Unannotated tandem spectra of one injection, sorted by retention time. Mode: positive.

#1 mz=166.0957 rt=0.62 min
VERY STRONG [50-100%]: 103.0552 120.0825
MEDIUM [5-20%]: 77.0378 79.0563 91.0543 93.0695 95.0476 102.0471 104.0580 105.0466 119.0699
WEAK [0-5%]: 65.0357 92.0590 96.0519 107.0502 118.0639 121.0832 131.0321

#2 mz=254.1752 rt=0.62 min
VERY STRONG [50-100%]: 195.1124
MEDIUM [5-20%]: 98.0606 122.0990 125.0710 167.1161 168.1220 196.1163
WEAK [0-5%]: 70.0688 82.0663 96.0456 110.0784 152.1077 154.0658 161.1121 194.1335 198.0472 220.0937 230.1054

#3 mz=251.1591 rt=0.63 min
VERY STRONG [50-100%]: 195.1156
STRONG [20-50%]: 110.0717
MEDIUM [5-20%]: 98.0568 125.0749 148.0940 153.0683 154.0714 167.1192 178.1510 194.1290 196.1145 205.1511 240.1620 251.1571

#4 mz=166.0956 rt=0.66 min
VERY STRONG [50-100%]: 103.0539 120.0820
MEDIUM [5-20%]: 77.0399 79.0533 91.0580 93.0690 95.0506 102.0455 104.0595 105.0448 121.0846
WEAK [0-5%]: 56.0511 96.0469 107.0502 118.0622 119.0794

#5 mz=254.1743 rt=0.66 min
VERY STRONG [50-100%]: 195.1127
STRONG [20-50%]: 167.1190
MEDIUM [5-20%]: 122.0990 125.0678 126.0462 155.0777 193.1002 194.1289 196.1159
WEAK [0-5%]: 83.0682 97.0790 98.0548 137.0383 168.1264 169.1335 179.0524 197.1333 209.0771

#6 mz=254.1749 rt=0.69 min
VERY STRONG [50-100%]: 195.1131
STRONG [20-50%]: 98.0619 167.1164
MEDIUM [5-20%]: 122.0990 125.0725 157.1004 196.1144 240.1324
WEAK [0-5%]: 99.0673 166.1425

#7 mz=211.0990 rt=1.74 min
VERY STRONG [50-100%]: 110.0729 168.0674 196.0642
STRONG [20-50%]: 71.0648 169.0700 180.0291 183.0941 197.0648
MEDIUM [5-20%]: 86.0928 96.0584 162.1092 181.0799 182.0815 193.0653 194.0763

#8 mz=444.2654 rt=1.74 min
VERY STRONG [50-100%]: 230.1120
STRONG [20-50%]: 185.1666 212.1022 213.0949 231.1142 244.1317
MEDIUM [5-20%]: 70.0673 87.0536 101.0631 106.0505 110.0754 146.0650 198.0657 215.1363 225.1154 251.1106 272.1590 407.1195

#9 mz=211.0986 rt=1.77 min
VERY STRONG [50-100%]: 168.0690 196.0640
STRONG [20-50%]: 183.0921
MEDIUM [5-20%]: 71.0647 110.0690 118.0555 144.0731 155.1495 169.0737 179.0613 182.0847 184.0963 193.0783 195.1075 197.0711 200.0620
WEAK [0-5%]: 95.0490 128.0437

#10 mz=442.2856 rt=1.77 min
VERY STRONG [50-100%]: 230.1151
STRONG [20-50%]: 213.0942
MEDIUM [5-20%]: 70.0689 74.0615 86.0987 146.0614 147.0763 154.0796 157.0607 167.0807 183.1441 185.1584 186.1756 197.1282 244.1356 303.0739 330.1743 362.1855

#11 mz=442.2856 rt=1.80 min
VERY STRONG [50-100%]: 230.1140
STRONG [20-50%]: 244.1277
MEDIUM [5-20%]: 86.0951 133.0611 147.0763 185.1658 200.1430 213.0952 214.0954 231.1179
WEAK [0-5%]: 144.0807 166.0934 173.1287 186.1696 233.0670 329.1804 333.7043 353.6720

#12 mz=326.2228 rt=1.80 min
VERY STRONG [50-100%]: 213.1215
STRONG [20-50%]: 183.1512
MEDIUM [5-20%]: 70.0689 83.0567 84.0711 94.0697 98.0624 114.0866 116.0694 125.0965 146.0275 147.1185 149.1043 153.0448 201.1271 211.1422 214.1304 295.6849

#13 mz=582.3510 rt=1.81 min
VERY STRONG [50-100%]: 129.1030 215.1404
STRONG [20-50%]: 240.1328 343.2282 351.1667
MEDIUM [5-20%]: 167.0889 180.0776 195.0784 216.1372 222.1172 227.0606 333.1457 368.1926 369.1982 431.7091 465.2423 536.3193 565.2964

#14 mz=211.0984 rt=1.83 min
VERY STRONG [50-100%]: 168.0695
STRONG [20-50%]: 183.0923 196.0640
MEDIUM [5-20%]: 169.0718 182.0872 184.0959
WEAK [0-5%]: 110.0718 181.0781 197.0694

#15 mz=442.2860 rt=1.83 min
VERY STRONG [50-100%]: 230.1150
STRONG [20-50%]: 213.0900 244.1305
MEDIUM [5-20%]: 70.0659 86.0975 147.0778 185.1682 231.1157
WEAK [0-5%]: 133.0659 139.0904 173.1299 212.1018 227.1043 229.1241 233.0748 245.1304

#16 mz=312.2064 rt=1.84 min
VERY STRONG [50-100%]: 213.1225
MEDIUM [5-20%]: 70.0666 83.0624 98.0549 110.0737 116.0711 140.1448 148.1174 150.1255 162.1089 169.1356 195.0984 197.1156 207.1371 214.1240 225.0766 235.1177 272.2005

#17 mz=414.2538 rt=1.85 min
VERY STRONG [50-100%]: 244.1288
STRONG [20-50%]: 213.1222 214.1276
MEDIUM [5-20%]: 104.0513 147.0834 172.1523 181.0882 199.1252 212.1018 226.1183 227.1084 245.1301 251.0293 274.2444 279.0575 297.1222 302.1422 383.1748

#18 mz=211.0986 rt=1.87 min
VERY STRONG [50-100%]: 168.0694
STRONG [20-50%]: 196.0635
MEDIUM [5-20%]: 110.0730 169.0703 183.0930 184.0903
WEAK [0-5%]: 93.0462 99.0926 103.0524 107.0502 118.0552 167.0604 170.0677 182.0841 192.0694 197.0684

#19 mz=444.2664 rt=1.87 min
VERY STRONG [50-100%]: 244.1296
STRONG [20-50%]: 147.0753 230.1130
MEDIUM [5-20%]: 72.0837 86.0970 110.0717 169.1272 173.1315 201.1253 213.0907 227.1071 245.1306
WEAK [0-5%]: 70.0686 102.0584 130.0562 144.1187 197.1298 231.1100

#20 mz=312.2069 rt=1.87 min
VERY STRONG [50-100%]: 213.1260
STRONG [20-50%]: 116.0692
MEDIUM [5-20%]: 70.0665 78.0349 84.0644 96.0456 110.0754 120.0791 125.0535 149.0729 156.0769 162.1087 169.1383 180.1115 207.1461 235.1186 245.0962 274.1808

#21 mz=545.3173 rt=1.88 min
VERY STRONG [50-100%]: 215.1393 230.1136
STRONG [20-50%]: 316.1879
MEDIUM [5-20%]: 70.0662 101.0692 119.0817 141.1046 153.0997 195.0804 202.1189 212.0959 216.1384 231.1178 264.1425 298.1828 331.1636 332.1530 333.1641

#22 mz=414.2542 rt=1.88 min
VERY STRONG [50-100%]: 244.1325
STRONG [20-50%]: 147.0755 213.1239 227.1033
MEDIUM [5-20%]: 70.0688 86.0985 115.0893 116.0692 130.0493 143.1205 188.0584 199.1295 239.1456 242.1911 245.1329 246.1351 292.2638 355.2194

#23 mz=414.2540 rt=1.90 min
VERY STRONG [50-100%]: 244.1284
STRONG [20-50%]: 130.0496 147.0766
MEDIUM [5-20%]: 70.0650 86.0943 148.0781 213.1231 214.1260 227.1065 245.1302
WEAK [0-5%]: 84.0512 115.0896 116.0694 143.1146 217.0880 226.1300 250.1518 397.6833

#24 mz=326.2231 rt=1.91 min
VERY STRONG [50-100%]: 213.1229
STRONG [20-50%]: 70.0650 116.0678 172.0421
MEDIUM [5-20%]: 86.0987 87.0971 146.0297 165.1420 175.1088 180.1119 183.1494 190.0306 215.1390 216.1218 220.1364 225.1659 271.1188 301.1352

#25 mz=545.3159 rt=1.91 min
VERY STRONG [50-100%]: 215.1391 230.1168
STRONG [20-50%]: 316.1832
MEDIUM [5-20%]: 119.0826 169.1301 195.0753 196.0791 198.1240 212.1021 213.0872 214.1398 216.1499 264.1120 287.1358 299.2120 300.1184 314.1413 426.2307

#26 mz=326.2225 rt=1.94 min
VERY STRONG [50-100%]: 213.1229
STRONG [20-50%]: 214.1266
MEDIUM [5-20%]: 70.0636 86.0975 110.0720 112.0873 116.0695 121.0662 156.0799 167.1467 183.1524 206.0016 212.1022 215.1398 217.0788 230.1640 243.1749 271.1190

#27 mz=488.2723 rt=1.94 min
VERY STRONG [50-100%]: 217.1330 229.1537 244.1311 341.1837
STRONG [20-50%]: 120.0826 147.0737 245.1276 312.1851
MEDIUM [5-20%]: 130.0448 148.0789 169.1303 182.0418 199.0716 209.0777 240.0935 241.0822 302.1317 373.1656

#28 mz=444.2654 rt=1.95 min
VERY STRONG [50-100%]: 244.1314
STRONG [20-50%]: 147.0788 173.1293
MEDIUM [5-20%]: 84.0413 120.0794 157.1248 158.1090 185.0881 210.0927 215.1392 227.1144 230.1113 231.0912 245.1255 270.1124 272.2852 375.1333 385.1620

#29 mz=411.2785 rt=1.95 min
VERY STRONG [50-100%]: 213.1258
STRONG [20-50%]: 171.1513 244.1271
MEDIUM [5-20%]: 86.0948 98.0614 104.0450 116.0725 126.0537 143.1148 147.0762 211.1472 214.1247 227.1018 228.0993 233.0936 273.0956 380.0627 380.1497

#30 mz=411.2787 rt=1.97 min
VERY STRONG [50-100%]: 213.1232
MEDIUM [5-20%]: 70.0685 72.0784 116.0697 171.1475 214.1264
WEAK [0-5%]: 100.0723 120.0374 147.0787 156.1435 197.1248 199.1165 217.1162 244.1356 294.1198 312.1961 314.2944 330.1974

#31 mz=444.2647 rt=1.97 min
VERY STRONG [50-100%]: 244.1299
STRONG [20-50%]: 70.0689 173.1292
MEDIUM [5-20%]: 71.0701 86.0949 98.0613 120.0863 147.0740 171.1171 197.1337 201.1210 209.1328 213.1337 227.1000 231.1048 245.1312 327.1122 437.2761

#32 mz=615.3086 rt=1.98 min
VERY STRONG [50-100%]: 247.1123
MEDIUM [5-20%]: 129.1025 209.0956 240.1315 248.1194 249.1128 286.1494 351.1706 352.1778 369.1758
WEAK [0-5%]: 181.1023 222.1193 258.1177 323.1659 340.2097 341.1559 370.1765 407.1880

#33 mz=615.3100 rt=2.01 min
VERY STRONG [50-100%]: 247.1125
MEDIUM [5-20%]: 129.1033 150.0593 222.1255 229.1501 240.1346 248.1168 249.1108 351.1666 358.1426 369.1771
WEAK [0-5%]: 181.0990 195.1120 199.1102 227.0993 286.1358 323.1828 341.1843

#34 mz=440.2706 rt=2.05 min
VERY STRONG [50-100%]: 212.1045
STRONG [20-50%]: 184.1217 196.0581 229.1577 327.1677
MEDIUM [5-20%]: 86.0633 150.0478 167.0809 171.0809 183.1472 195.0788 211.1465 215.1177 230.1156 244.1201 309.1446 310.1508 343.1792

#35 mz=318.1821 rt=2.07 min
VERY STRONG [50-100%]: 300.1712
STRONG [20-50%]: 227.1178 244.1627
MEDIUM [5-20%]: 70.0635 84.0812 120.0856 125.0692 130.0654 142.0833 147.1138 175.0920 181.1035 213.1321 217.1311 247.1167 255.1112 301.1751 310.1500

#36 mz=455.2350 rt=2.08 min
VERY STRONG [50-100%]: 215.1433
MEDIUM [5-20%]: 84.0447 110.0653 167.0808 179.0784 181.0970 185.1682 197.1249 211.1471 224.1791 226.1273 235.1221 242.1521 251.1004 260.0981 294.1527 316.1731 395.1961

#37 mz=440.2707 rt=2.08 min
VERY STRONG [50-100%]: 212.1023
STRONG [20-50%]: 184.1035 196.0614 211.1372 213.0920 229.1551 230.1147
MEDIUM [5-20%]: 167.0866 181.0970 183.1471 184.1607 278.1537 308.1628 309.1503 310.1369 326.1612 327.1647 328.1669

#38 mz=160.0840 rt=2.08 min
VERY STRONG [50-100%]: 95.0491 105.0486 117.0619 118.0652 132.0481
STRONG [20-50%]: 130.0638 131.0616 142.0681 144.0426

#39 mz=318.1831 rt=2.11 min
VERY STRONG [50-100%]: 227.1183 300.1699
STRONG [20-50%]: 70.0661 125.0745 147.1135 244.1629 301.1750
MEDIUM [5-20%]: 82.0663 120.0813 130.0689 135.0922 153.1046 154.1078 181.0960 215.1146 217.1347 255.1113 260.0565

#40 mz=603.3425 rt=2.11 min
VERY STRONG [50-100%]: 244.1306
STRONG [20-50%]: 197.1275
MEDIUM [5-20%]: 147.0759 169.1333 233.1306 245.1317 261.1245 360.1875 407.1932 504.2506
WEAK [0-5%]: 70.0665 130.0472 136.0732 226.1202 227.0999 342.1801 457.2434

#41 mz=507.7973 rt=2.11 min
VERY STRONG [50-100%]: 217.1173 314.1690
STRONG [20-50%]: 235.1231 345.1715 346.1555 474.2133
MEDIUM [5-20%]: 155.0956 191.0862 208.1095 218.1217 237.1241 266.1212 300.1486 327.1610 328.6815 347.1572 363.1774 364.1738

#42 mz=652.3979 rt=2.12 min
VERY STRONG [50-100%]: 314.1721
STRONG [20-50%]: 217.1184
MEDIUM [5-20%]: 208.1084 211.1476 226.1202 315.1729 321.1917 322.1765 339.2026 634.3578
WEAK [0-5%]: 180.1129 181.1005 209.0977 276.1734 296.1580 323.1759 427.2499 635.3525

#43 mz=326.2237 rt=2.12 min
VERY STRONG [50-100%]: 183.1479 229.1523
STRONG [20-50%]: 70.0653 180.1142 208.1093 213.1247 215.1406 217.1213 276.1768 321.1904
MEDIUM [5-20%]: 86.0986 116.0713 142.1059 181.0974 184.1485 190.0307 199.1110 214.1232

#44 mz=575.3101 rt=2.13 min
VERY STRONG [50-100%]: 217.1297 331.1587 428.2141
STRONG [20-50%]: 226.1202 230.1127 234.1078 244.1281 245.1329
MEDIUM [5-20%]: 86.0986 179.1208 209.0730 213.1241 246.1324 332.1573 339.2107 429.2176 509.6896 547.2529

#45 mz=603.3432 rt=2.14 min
VERY STRONG [50-100%]: 244.1303
MEDIUM [5-20%]: 136.0773 147.0777 169.1349 197.1288 227.1002 233.1292 245.1330 261.1259 407.1921 504.2464
WEAK [0-5%]: 130.0511 198.1312 342.1822 360.1885

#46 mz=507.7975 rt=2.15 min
VERY STRONG [50-100%]: 217.1201 314.1724
STRONG [20-50%]: 237.1174 266.1224 345.1660 346.1519 363.1765 474.2070
MEDIUM [5-20%]: 110.0731 155.0952 181.0979 191.0841 208.1054 209.0941 235.1161 249.0985 272.1388 473.2282

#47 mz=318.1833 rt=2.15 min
VERY STRONG [50-100%]: 300.1716
STRONG [20-50%]: 153.1052 181.1003 227.1187 244.1663 301.1703
MEDIUM [5-20%]: 84.0803 100.0787 120.0836 125.0742 130.0822 147.1119 156.0797 204.1029 217.1320 255.1104 283.1359 316.2068

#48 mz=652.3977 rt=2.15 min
VERY STRONG [50-100%]: 314.1718
STRONG [20-50%]: 217.1169
MEDIUM [5-20%]: 181.0980 208.1120 209.0975 276.1703 315.1766 321.1886 322.1766 339.2042 634.3563
WEAK [0-5%]: 180.1148 211.1449 226.1180 296.1620 391.2310 419.2264 427.2505

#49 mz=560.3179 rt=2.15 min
VERY STRONG [50-100%]: 217.1191 231.0996
STRONG [20-50%]: 203.1046
MEDIUM [5-20%]: 86.0976 140.0728 218.1226 232.1016 245.1139 330.2021
WEAK [0-5%]: 70.0634 120.0863 168.0644 185.0905 199.1096 204.0977 211.1477 219.1182 331.2017

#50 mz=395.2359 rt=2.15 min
VERY STRONG [50-100%]: 155.0914 217.1195 266.1255
STRONG [20-50%]: 110.0736 238.1342 245.1265 363.1730
MEDIUM [5-20%]: 70.0655 74.0614 86.0928 209.0979 221.0997 226.1204 249.1059 300.1313 322.1837 339.2055 345.1753

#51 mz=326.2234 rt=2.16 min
VERY STRONG [50-100%]: 183.1503 215.1413 229.1541
STRONG [20-50%]: 86.0968 208.1086 276.1694
MEDIUM [5-20%]: 70.0658 84.0435 116.0706 172.0437 180.0434 180.1204 184.1547 212.1484 213.1290 302.0871 322.1768 323.1700

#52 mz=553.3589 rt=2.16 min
VERY STRONG [50-100%]: 244.1313
STRONG [20-50%]: 211.1457
MEDIUM [5-20%]: 147.0768 183.1475 184.1117 212.1043 213.0869 229.1558 245.1363 310.2096
WEAK [0-5%]: 196.0602 227.0994 304.1178 314.1738 327.1768 344.1874 408.2978 440.2491

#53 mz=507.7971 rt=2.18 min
VERY STRONG [50-100%]: 217.1218 314.1751 363.1762
STRONG [20-50%]: 191.0839 208.1051 246.1248 266.1239 345.1688 346.1551 364.1792 474.2112 475.2107
MEDIUM [5-20%]: 84.0481 110.0741 155.0936 181.0956 223.1235 473.2316

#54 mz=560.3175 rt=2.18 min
VERY STRONG [50-100%]: 217.1193
STRONG [20-50%]: 203.1022 231.0979
MEDIUM [5-20%]: 185.0924 218.1260 232.1008 245.1156
WEAK [0-5%]: 101.0758 140.0744 141.0913 169.0983 172.0856 212.1443

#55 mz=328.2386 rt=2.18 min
VERY STRONG [50-100%]: 215.1373 229.1538
STRONG [20-50%]: 70.0637 183.1453 230.1577
MEDIUM [5-20%]: 72.0838 84.0821 86.0910 116.0694 122.0852 207.1007 208.1081 209.1028 211.1470 213.1252 226.1108 277.1738 322.1917

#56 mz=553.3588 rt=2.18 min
VERY STRONG [50-100%]: 244.1299
STRONG [20-50%]: 211.1439
MEDIUM [5-20%]: 147.0749 183.1523 245.1295 310.2120
WEAK [0-5%]: 70.0671 196.0613 197.1282 208.1109 212.1113 227.1066 229.1521 241.1478 282.2153 327.1602 343.1938 440.2400

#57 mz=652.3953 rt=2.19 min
VERY STRONG [50-100%]: 314.1712
STRONG [20-50%]: 217.1192
MEDIUM [5-20%]: 180.1138 198.1283 207.1007 208.1039 209.0915 226.1240 276.1759 315.1819 321.1971 322.1767 339.2047 391.2345 427.2483 436.2585 437.2583 634.3456

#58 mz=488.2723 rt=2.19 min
VERY STRONG [50-100%]: 217.1362 244.1293
STRONG [20-50%]: 147.0768 341.1849
MEDIUM [5-20%]: 86.0987 120.0887 126.0608 127.0862 167.1219 197.1313 211.1470 225.1152 233.1323 245.1293 246.1256 302.1425 342.1837 360.7071

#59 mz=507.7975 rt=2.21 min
VERY STRONG [50-100%]: 217.1184 314.1686
STRONG [20-50%]: 110.0732 155.0942 208.1093 213.1234 266.1295 345.1678 346.1556 363.1783 446.2083 474.2080
MEDIUM [5-20%]: 209.0974 237.1156 300.1523 328.1769 413.2355 491.2396

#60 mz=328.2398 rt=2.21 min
VERY STRONG [50-100%]: 215.1403
STRONG [20-50%]: 229.1550
MEDIUM [5-20%]: 70.0656 86.0964 183.1503 190.0305 213.1213 216.1450 230.1591
WEAK [0-5%]: 94.0635 116.0657 165.0682 185.1521 196.0612 214.1342 217.1442 276.1743 291.1756

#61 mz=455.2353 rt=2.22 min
VERY STRONG [50-100%]: 181.0985 229.1171
STRONG [20-50%]: 183.1130 209.0936
MEDIUM [5-20%]: 70.0635 149.0732 179.0356 184.1134 210.0880 211.1360 226.1218 245.1266 247.0463 247.1314 260.1800 265.1206 288.1490 338.1381

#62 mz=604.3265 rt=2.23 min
VERY STRONG [50-100%]: 227.1058 261.1252 326.1703
STRONG [20-50%]: 136.0782 169.1330 197.1302 211.1562 233.1317 244.1233 245.1145 342.1812 343.1735 360.1921 489.2416
MEDIUM [5-20%]: 198.1274 251.0901 441.2423 490.2440

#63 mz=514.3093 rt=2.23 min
VERY STRONG [50-100%]: 284.1248 415.2177
STRONG [20-50%]: 155.0819 169.1308 187.0718 197.1269 229.1526 243.1379 318.1608 383.1897
MEDIUM [5-20%]: 70.0611 127.0843 213.1243 256.1317 300.1509 397.2057 401.1974 416.2233

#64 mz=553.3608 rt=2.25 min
VERY STRONG [50-100%]: 244.1319
MEDIUM [5-20%]: 147.0773 183.1502 211.1453 245.1332
WEAK [0-5%]: 130.0514 169.1321 197.1307 212.1472 227.1052 310.2150

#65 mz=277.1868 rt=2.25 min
VERY STRONG [50-100%]: 70.0654 86.0986 147.0737 183.1484 211.1445
STRONG [20-50%]: 84.0474 169.1342 184.1549 212.1487 227.1031 244.1279
MEDIUM [5-20%]: 71.0702 165.1339 195.1460 197.1264 209.1514 228.0993 264.2052

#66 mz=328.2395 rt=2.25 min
VERY STRONG [50-100%]: 215.1406
STRONG [20-50%]: 70.0643 229.1571
MEDIUM [5-20%]: 146.0279 183.1443 208.1048 216.1461 276.1635
WEAK [0-5%]: 84.0705 86.0962 116.0695 167.1158 169.1319 195.9901 199.1076 227.1185 256.1249 268.1466

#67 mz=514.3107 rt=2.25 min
VERY STRONG [50-100%]: 284.1259 415.2196
STRONG [20-50%]: 155.0824 197.1294 243.1370
MEDIUM [5-20%]: 127.0904 169.1366 187.0738 198.1304 229.1519 244.1448 254.1515 256.1270 261.1387 318.1712 383.2061 397.2029 416.2263

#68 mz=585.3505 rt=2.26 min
VERY STRONG [50-100%]: 226.1171 472.2396
STRONG [20-50%]: 115.0852 155.0782 183.1427 198.1263 211.1498 230.1060 339.2070 355.1580 375.1805
MEDIUM [5-20%]: 118.0950 227.1248 229.1160 327.1570 340.2004 468.2492 473.2447

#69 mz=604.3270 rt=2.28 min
VERY STRONG [50-100%]: 136.0768 227.1049 233.1306 261.1231 326.1728 360.1914 489.2317
STRONG [20-50%]: 169.1351 197.1286 245.1144 441.2339 461.2399
MEDIUM [5-20%]: 116.0721 234.1335 262.1281 327.1758 442.2377 490.2397

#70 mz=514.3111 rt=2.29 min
VERY STRONG [50-100%]: 284.1262 415.2187
STRONG [20-50%]: 155.0835 169.1342 197.1277
MEDIUM [5-20%]: 70.0689 159.0771 229.1537 243.1329 254.1454 256.1287 261.1467 285.1270 302.1360 318.1696 383.1914 397.2063 416.2191

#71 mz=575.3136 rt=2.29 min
VERY STRONG [50-100%]: 217.1321 331.1607 428.2114
STRONG [20-50%]: 226.1207 245.1304 429.2133
MEDIUM [5-20%]: 120.0836 136.0778 198.1237 216.0992 234.1098 235.1014 313.1507 314.1334 323.1702 332.1640 342.1789 350.2046

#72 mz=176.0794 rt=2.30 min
VERY STRONG [50-100%]: 159.0681
MEDIUM [5-20%]: 92.0592 103.0526 119.0357 120.0469 130.0662 133.0612 158.0632 160.0744 174.0914
WEAK [0-5%]: 89.0330 115.0554 116.0489 131.0689 132.0485 144.0502 161.0422 162.0560

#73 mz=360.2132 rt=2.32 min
VERY STRONG [50-100%]: 229.1548
MEDIUM [5-20%]: 70.0669 104.0535 181.1008 183.1490 230.1604
WEAK [0-5%]: 120.0828 131.0809 153.1082 173.1074 184.0810 184.1521 201.1015 217.1385 295.1595 312.1814 338.6718 343.1556

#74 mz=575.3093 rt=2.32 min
VERY STRONG [50-100%]: 217.1351 245.1275 331.1616 428.2144
STRONG [20-50%]: 120.0825 226.1215 234.1091
MEDIUM [5-20%]: 98.0615 126.0558 198.1242 216.1026 218.1357 246.1305 314.1353 323.1785 332.1634 410.2043 429.2169

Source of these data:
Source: Pseudomonas aeruginosa
Mass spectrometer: microTOF LC
Genotype: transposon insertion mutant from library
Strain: PA14
Extract: ethyl acetate/methanol
Data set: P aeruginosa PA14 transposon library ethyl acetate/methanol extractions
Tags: proteomics
MassIVE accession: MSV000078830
